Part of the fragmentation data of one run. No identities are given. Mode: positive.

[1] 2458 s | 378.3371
<peaks>
107.084 25
125.141 19
145.110 34
209.120 16
255.254 25
265.174 11
265.268 14
274.183 24
293.813 13
333.212 24
333.303 34
334.993 21
335.248 11
338.353 27
339.188 22
339.231 21
343.272 29
358.215 14
363.333 21
375.089 11
375.197 10
375.235 25
376.230 13
376.268 25
376.295 25
378.333 100
</peaks>

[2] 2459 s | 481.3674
<peaks>
123.114 13
160.114 12
174.096 13
218.154 15
269.109 12
269.168 13
309.162 12
314.291 13
348.330 13
354.199 14
355.224 20
356.321 13
373.281 15
375.208 13
406.365 14
413.309 13
443.352 13
445.362 16
449.281 15
462.468 16
463.058 13
468.304 35
478.281 22
478.468 12
479.278 70
479.329 80
479.341 79
481.366 100
</peaks>

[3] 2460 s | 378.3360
<peaks>
108.101 24
123.024 12
135.120 20
137.019 22
147.119 23
159.106 18
166.155 15
198.076 21
218.143 14
238.252 7
255.228 15
256.233 15
275.277 18
278.105 21
283.248 19
333.306 16
337.245 16
349.284 25
350.668 16
359.179 3
374.057 18
375.089 21
375.316 14
376.227 54
376.282 31
376.337 25
378.335 100
</peaks>

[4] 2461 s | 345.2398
<peaks>
98.982 33
125.019 22
179.183 20
218.155 11
245.139 29
262.254 41
312.116 26
322.076 20
327.199 11
330.256 22
338.729 4
342.288 25
343.219 64
343.263 35
343.274 24
343.284 54
345.239 100
</peaks>

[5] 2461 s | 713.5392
<peaks>
153.121 28
184.071 28
202.154 30
246.183 26
296.217 25
313.272 41
378.338 46
379.328 46
380.348 27
401.282 25
404.179 31
497.282 26
576.502 38
579.427 27
598.439 26
599.454 27
640.505 27
643.513 30
672.449 28
709.441 29
709.531 27
710.434 25
710.528 41
710.564 53
711.406 26
711.503 43
711.582 40
713.530 100
</peaks>

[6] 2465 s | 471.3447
<peaks>
149.059 25
174.096 19
175.089 20
192.131 22
195.069 18
202.125 19
213.161 16
218.160 17
227.138 15
261.121 17
273.218 20
280.247 18
312.322 19
332.282 19
366.202 15
369.267 15
454.318 17
464.306 15
465.502 15
467.852 24
468.205 29
468.339 15
469.182 15
469.227 15
469.320 100
469.354 66
469.411 23
469.837 21
</peaks>

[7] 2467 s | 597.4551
<peaks>
101.112 30
137.056 20
146.083 22
151.071 19
186.936 20
203.173 21
244.952 23
245.145 24
269.083 23
273.185 23
313.269 24
340.360 20
383.413 22
390.172 40
401.325 21
406.192 31
428.219 24
446.230 24
461.237 21
512.319 22
529.324 20
530.326 40
532.428 35
595.310 28
595.377 55
595.425 46
595.456 20
597.455 100
</peaks>

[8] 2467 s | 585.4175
<peaks>
136.039 39
139.075 40
144.932 51
167.066 37
173.129 37
199.062 40
202.131 37
204.180 40
219.172 38
241.192 38
247.836 36
253.197 38
289.107 37
298.304 39
327.224 37
393.197 53
420.274 38
447.268 42
447.297 38
462.223 43
469.549 40
515.402 41
570.407 68
580.385 53
582.352 43
583.398 55
583.465 99
585.424 100
</peaks>

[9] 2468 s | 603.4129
<peaks>
73.096 18
161.071 16
165.094 19
191.146 17
216.061 31
256.019 16
278.290 16
285.216 17
304.134 24
309.139 19
311.264 20
410.274 18
429.286 15
445.311 18
463.280 16
476.395 15
542.186 19
556.399 15
571.415 15
588.471 15
598.819 15
600.370 19
600.410 22
600.423 19
600.878 19
601.395 41
601.454 44
603.408 100
</peaks>

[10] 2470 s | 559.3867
<peaks>
151.022 39
162.016 30
179.082 38
184.066 34
202.118 32
216.092 30
221.125 32
244.184 30
271.214 33
273.261 36
308.125 31
323.172 40
333.211 36
347.762 30
349.287 34
349.384 37
445.357 36
479.320 33
490.229 30
542.373 39
546.523 33
555.830 31
556.363 31
557.353 62
557.435 50
557.465 40
557.550 32
559.386 100
</peaks>

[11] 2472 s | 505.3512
<peaks>
146.064 41
187.056 41
192.140 47
216.136 42
224.112 48
237.052 45
255.221 39
286.186 46
295.139 39
341.145 39
361.231 43
389.344 41
390.249 48
426.287 48
429.714 41
448.227 41
463.322 100
463.375 72
464.303 49
465.328 72
491.247 40
494.323 49
502.333 98
502.368 65
503.330 62
503.376 60
503.447 83
505.351 91
</peaks>

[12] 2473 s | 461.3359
<peaks>
94.073 20
121.097 16
149.130 16
150.095 17
163.091 19
173.079 16
195.170 16
227.117 15
230.078 16
251.127 17
254.037 16
258.094 15
264.135 16
306.743 20
343.355 19
360.347 16
373.276 16
390.331 16
391.200 39
393.165 18
407.223 31
407.391 17
419.271 19
441.395 16
458.331 26
458.379 21
459.322 26
461.334 100
</peaks>

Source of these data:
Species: Mus musculus
Instrument: maXis
Sample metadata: material: feces
Project: Autism MIA mouse model 20140808
